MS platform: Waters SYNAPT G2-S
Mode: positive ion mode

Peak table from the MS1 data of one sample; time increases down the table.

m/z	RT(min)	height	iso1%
124.965	8.78	1.8e3	-
279.193	8.78	1.1e3	-
149.024	8.78	1.0e3	-
383.182	8.78	8.3e2	-
581.337	8.78	5.8e2	-
566.328	8.78	5.5e2	-
143.960	8.78	4.1e2	-
549.316	8.78	2.3e2	-
617.368	8.84	3.0e3	-
317.117	8.84	2.5e3	-
385.200	8.84	1.2e3	-
349.234	8.84	4.5e2	-
230.142	8.84	4.1e2	-
293.207	8.92	7.3e2	-
126.961	8.92	6.5e2	-
638.385	8.92	5.4e2	-
319.223	8.92	4.5e2	-
140.994	8.92	4.4e2	-
149.083	8.92	2.6e2	-
133.087	8.92	2.4e2	-
728.465	8.98	8.2e2	-
128.958	8.98	2.8e2	-
125.071	8.98	2.8e2	-
313.214	9.06	2.9e3	23
550.431	9.06	1.8e3	37
228.232	9.06	1.6e3	-
343.223	9.06	1.2e3	-
443.295	9.06	5.0e2	-
282.278	9.12	2.3e3	-
366.239	9.12	1.6e3	31
291.229	9.12	1.5e3	-
307.224	9.12	6.9e2	-
181.073	9.12	3.1e2	-
174.090	9.18	5.9e2	-
339.157	9.18	4.7e2	-
181.071	9.18	3.0e2	-
359.199	9.18	2.6e2	-
399.213	9.26	1.6e3	29
313.235	9.26	7.5e2	-
536.167	9.26	6.5e2	-
338.341	9.26	2.9e2	-
315.193	9.26	2.9e2	-
119.087	9.26	2.4e2	-
517.370	9.31	1.6e3	-
305.245	9.31	1.5e3	-
399.270	9.31	1.4e3	-
447.270	9.39	1.6e3	-
557.093	9.39	1.4e3	51
473.342	9.39	1.1e3	-
581.328	9.39	9.2e2	-
377.267	9.39	5.2e2	-
258.822	9.39	4.7e2	-
280.097	9.39	4.6e2	-
541.120	9.39	4.5e2	-
164.930	9.39	3.7e2	-
413.288	9.39	3.7e2	-
497.395	9.39	3.7e2	-
365.104	9.39	3.4e2	-
207.099	9.39	3.3e2	-
429.316	9.45	9.5e2	-
622.470	9.45	5.1e2	-
284.814	9.45	4.8e2	-
136.049	9.45	4.0e2	-
152.023	9.45	3.6e2	-
184.889	9.53	3.0e3	-
371.255	9.53	2.4e3	-
351.251	9.53	1.3e3	-
114.067	9.53	1.2e3	-
319.261	9.53	1.0e3	-
182.058	9.53	9.8e2	-
664.519	9.53	6.8e2	-
407.276	9.53	5.5e2	-
575.411	9.53	5.2e2	-
467.301	9.53	4.9e2	-
151.098	9.53	4.3e2	-
164.083	9.53	4.2e2	-
218.920	9.53	4.1e2	-
195.086	9.53	3.3e2	-
383.276	9.59	2.3e3	-
171.150	9.59	1.9e3	-
619.437	9.59	1.3e3	-
427.303	9.59	1.2e3	-
339.249	9.59	1.1e3	-
224.029	9.59	1.0e3	-
220.112	9.59	7.6e2	-
160.097	9.59	5.6e2	-
114.092	9.59	5.1e2	-
242.848	9.59	5.1e2	-
283.263	9.59	4.5e2	-
262.180	9.59	4.5e2	-
533.219	9.59	4.2e2	-
132.988	9.59	3.1e2	-
326.809	9.59	3.1e2	-
141.066	9.59	2.9e2	-
308.206	9.59	2.8e2	-
493.228	9.59	2.6e2	-
531.386	9.65	2.8e3	-
427.245	9.65	2.8e3	-
200.863	9.65	1.5e3	-
441.262	9.65	6.7e2	-
229.069	9.65	6.1e2	-
236.998	9.65	4.8e2	-
449.198	9.65	4.7e2	-
185.889	9.65	4.6e2	-
360.362	9.65	3.9e2	-
540.800	9.65	3.8e2	-
287.146	9.65	3.5e2	-
335.257	9.65	3.3e2	-
191.029	9.65	3.3e2	-
369.261	9.73	2.9e3	-
343.131	9.73	1.3e3	-
282.279	9.73	1.2e3	-
270.279	9.73	1.0e3	-
471.329	9.73	9.9e2	-
236.168	9.73	8.6e2	-
207.111	9.73	7.5e2	-
376.319	9.73	7.2e2	-
609.361	9.73	7.0e2	-
216.128	9.73	4.7e2	-
462.866	9.73	4.4e2	-
457.269	9.73	3.9e2	-
180.102	9.73	2.2e2	-
166.085	9.79	1.8e3	-
250.178	9.79	1.4e3	-
282.221	9.79	1.3e3	-
332.331	9.79	1.2e3	32
481.313	9.79	1.0e3	-
353.265	9.79	9.0e2	-
185.115	9.79	8.2e2	-
138.056	9.79	7.9e2	-
145.106	9.79	6.5e2	-
320.864	9.79	6.5e2	-
325.235	9.79	4.9e2	-
104.072	9.79	4.3e2	-
352.810	9.79	4.2e2	-
259.153	9.79	4.2e2	-
397.291	9.79	3.9e2	-
377.209	9.79	3.4e2	-
456.837	9.79	2.8e2	-
327.100	9.87	1.9e3	-
360.244	9.87	1.4e3	-
187.126	9.87	1.1e3	-
677.478	9.87	9.6e2	-
341.246	9.87	8.7e2	-
379.114	9.87	5.7e2	-
259.116	9.87	5.4e2	-
447.102	9.87	5.3e2	-
343.172	9.87	4.3e2	-
617.421	9.87	3.6e2	-
388.849	9.87	3.4e2	-
267.154	9.87	2.9e2	-
501.377	9.92	1.5e3	-
457.349	9.92	1.2e3	-
405.173	9.92	9.2e2	-
216.837	9.92	8.9e2	-
285.131	9.92	6.1e2	-
227.126	9.92	5.3e2	-
284.823	9.92	5.0e2	-
398.242	9.92	5.0e2	-
133.077	9.92	3.4e2	-
162.999	9.92	2.7e2	-
301.075	10.00	1.8e3	22
413.323	10.00	1.8e3	-
268.850	10.00	8.3e2	-
382.316	10.00	6.1e2	-
305.157	10.00	6.0e2	-
359.105	10.00	4.6e2	-
702.857	10.00	4.3e2	-
289.151	10.00	4.0e2	-
404.825	10.00	3.4e2	-
472.809	10.00	3.4e2	-
705.131	10.00	3.2e2	-
786.817	10.00	3.0e2	-
239.089	10.06	9.5e2	-
252.877	10.06	9.4e2	-
621.270	10.06	3.2e2	-
466.319	10.12	1.9e3	-
174.083	10.12	8.3e2	-
151.123	10.12	5.6e2	-
167.080	10.12	4.3e2	-
149.108	10.12	3.9e2	-
249.185	10.12	3.7e2	-
147.092	10.12	3.7e2	-
188.119	10.12	3.4e2	-
289.177	10.12	2.0e2	-
165.049	10.12	1.9e2	-
363.251	10.20	2.5e3	-
174.128	10.20	1.2e3	-
136.113	10.20	7.2e2	-
339.286	10.20	6.8e2	-
691.497	10.20	6.2e2	-
313.164	10.20	4.1e2	-
734.800	10.20	3.0e2	-
199.181	10.26	1.4e3	-
385.234	10.26	1.4e3	-
383.313	10.26	1.3e3	-
243.121	10.26	1.1e3	-
427.338	10.26	6.1e2	-
515.391	10.26	4.8e2	-
349.183	10.26	4.1e2	-
750.780	10.26	4.0e2	-
540.799	10.26	3.5e2	-
190.098	10.26	3.5e2	-
443.184	10.26	3.3e2	-
257.101	10.26	2.9e2	-
255.059	10.26	2.9e2	-
153.068	10.26	2.8e2	-
495.339	10.34	2.7e3	-
565.387	10.34	1.5e3	-
171.100	10.34	1.4e3	-
226.160	10.34	5.4e2	-
274.171	10.34	5.3e2	-
719.523	10.34	5.0e2	-
427.208	10.34	4.5e2	-
286.951	10.34	3.6e2	-
422.882	10.34	3.5e2	-
802.794	10.34	3.5e2	-
189.051	10.34	3.4e2	-
173.108	10.34	2.6e2	-
361.147	10.39	1.5e3	24
336.838	10.39	5.5e2	-
153.103	10.39	4.6e2	-
137.072	10.39	4.4e2	-
180.114	10.39	3.8e2	-
329.193	10.39	3.8e2	-
495.302	10.39	3.4e2	-
126.078	10.39	3.4e2	-
221.163	10.39	3.1e2	-
317.050	10.39	2.1e2	-
244.924	10.47	4.5e2	-
274.876	10.47	4.4e2	-
329.158	10.47	3.7e2	-
577.247	10.47	3.6e2	-
163.123	10.47	3.5e2	-
352.103	10.47	3.1e2	-
174.104	10.47	2.8e2	-
249.146	10.47	2.8e2	-
259.096	10.47	2.6e2	-
838.838	10.47	2.5e2	-
111.092	10.53	8.6e2	-
201.111	10.53	5.9e2	-
402.357	10.53	5.8e2	-
786.826	10.53	5.5e2	-
766.760	10.53	3.2e2	-
488.784	10.53	2.7e2	-
684.203	10.53	2.5e2	-
779.148	10.59	8.7e2	43
216.129	10.59	6.8e2	-
758.219	10.59	6.0e2	71
240.003	10.59	4.0e2	-
308.208	10.59	3.6e2	-
166.109	10.59	3.3e2	-
472.813	10.59	3.2e2	-
642.818	10.59	3.1e2	-
194.130	10.59	2.4e2	-
179.064	10.67	1.4e3	-
149.023	10.67	7.3e2	-
304.300	10.67	5.7e2	-
354.895	10.67	4.4e2	-
178.134	10.67	4.3e2	-
818.773	10.67	4.1e2	-
181.096	10.67	3.8e2	-
398.239	10.67	3.3e2	-
401.142	10.67	3.2e2	-
299.145	10.67	3.0e2	-
782.145	10.67	2.9e2	-
556.858	10.67	2.7e2	-
395.237	10.67	2.3e2	-
331.209	10.72	9.0e2	-
702.863	10.72	4.2e2	-
692.833	10.72	4.0e2	-
299.109	10.72	3.0e2	-
203.129	10.72	3.0e2	-
204.114	10.72	2.0e2	-
553.382	10.80	1.7e3	-
282.224	10.80	6.1e2	-
258.279	10.80	6.1e2	-
787.583	10.80	4.1e2	-
279.193	10.80	3.5e2	-
175.123	10.80	3.2e2	-
232.811	10.80	2.9e2	-
152.063	10.80	2.6e2	-
630.788	10.80	2.6e2	-
829.726	10.80	2.2e2	-
289.125	10.86	7.4e2	-
259.115	10.86	5.4e2	-
776.792	10.86	5.2e2	-
610.187	10.86	4.7e2	-
426.829	10.86	4.1e2	-
305.158	10.86	4.1e2	-
802.803	10.86	3.7e2	-
588.805	10.86	3.4e2	-
437.206	10.86	3.1e2	-
172.153	10.86	3.1e2	-
350.268	10.86	3.0e2	-
149.072	10.86	2.8e2	-
557.247	10.86	2.0e2	-
175.133	10.94	4.8e2	-
152.083	10.94	3.4e2	-
168.113	10.94	3.0e2	-
180.067	10.94	2.6e2	-
121.041	11.00	4.5e2	-
359.203	11.00	4.2e2	-
103.076	11.00	4.0e2	-
770.845	11.00	2.9e2	-
398.243	11.00	2.8e2	-
349.180	11.00	2.6e2	-
259.079	11.00	2.2e2	-
582.404	11.06	1.6e3	-
201.074	11.06	1.3e3	-
301.144	11.06	5.1e2	-
761.576	11.06	4.3e2	-
135.093	11.06	3.7e2	-
376.217	11.06	3.6e2	-
724.781	11.06	3.5e2	-
241.104	11.06	3.3e2	-
189.053	11.06	3.2e2	-
327.250	11.06	2.6e2	-
383.314	11.06	2.3e2	-
494.817	11.06	1.8e2	-
230.142	11.13	9.8e2	-
148.113	11.13	5.3e2	-
149.108	11.13	4.5e2	-
187.145	11.13	2.8e2	-
217.145	11.13	2.4e2	-
677.472	11.13	2.3e2	-
261.110	11.19	1.4e3	-
130.066	11.19	6.0e2	-
367.190	11.19	3.3e2	-
396.873	11.19	2.5e2	-
138.103	11.27	1.1e3	-
421.147	11.27	4.0e2	-
682.796	11.27	3.8e2	-
352.101	11.27	3.4e2	-
533.219	11.27	3.1e2	-
383.130	11.27	2.9e2	-
130.160	11.27	2.9e2	-
273.131	11.27	2.6e2	-
225.107	11.27	2.4e2	-
311.126	11.27	2.1e2	-
190.112	11.27	2.0e2	-
190.097	11.33	4.7e2	-
241.178	11.33	4.1e2	-
164.107	11.33	3.7e2	-
546.824	11.33	3.6e2	-
682.806	11.33	2.4e2	-
126.088	11.33	2.2e2	-
762.574	11.33	1.7e2	-
611.423	11.41	1.3e3	65
218.108	11.41	8.9e2	-
144.081	11.41	7.5e2	-
566.887	11.41	7.3e2	-
724.776	11.41	5.0e2	-
354.281	11.41	4.6e2	-
178.160	11.41	4.2e2	-
269.208	11.41	2.9e2	-
303.139	11.41	2.6e2	-
181.110	11.41	2.6e2	-
207.099	11.41	2.5e2	-
463.873	11.41	2.5e2	-
740.752	11.41	2.1e2	-
289.126	11.46	5.9e2	-
373.220	11.46	5.4e2	-
150.128	11.46	4.9e2	-
259.153	11.46	3.4e2	-
766.756	11.46	2.9e2	-
291.157	11.46	2.9e2	-
284.333	11.46	2.7e2	-
350.261	11.46	2.6e2	-
471.237	11.46	2.4e2	-
272.194	11.46	2.2e2	-
301.162	11.52	1.2e3	-
136.113	11.52	1.0e3	-
285.203	11.52	6.9e2	-
152.119	11.52	6.7e2	-
176.119	11.52	6.2e2	-
471.285	11.52	3.5e2	-
240.005	11.52	3.0e2	-
293.174	11.52	3.0e2	-
705.523	11.52	2.6e2	-
126.078	11.52	2.4e2	-
279.193	11.52	2.2e2	-
608.784	11.52	1.7e2	-
375.214	11.60	1.4e3	-
582.862	11.60	8.7e2	-
734.809	11.60	8.3e2	-
333.152	11.60	4.7e2	-
191.130	11.60	4.6e2	-
175.098	11.60	3.7e2	-
455.312	11.60	3.4e2	-
677.438	11.66	1.3e3	-
216.127	11.66	5.8e2	-
245.135	11.66	3.9e2	-
845.699	11.66	3.9e2	-
430.391	11.66	3.6e2	-
386.840	11.66	3.6e2	-
138.092	11.66	3.1e2	-
834.749	11.66	2.8e2	-
227.955	11.66	2.5e2	-
187.095	11.74	6.1e2	-
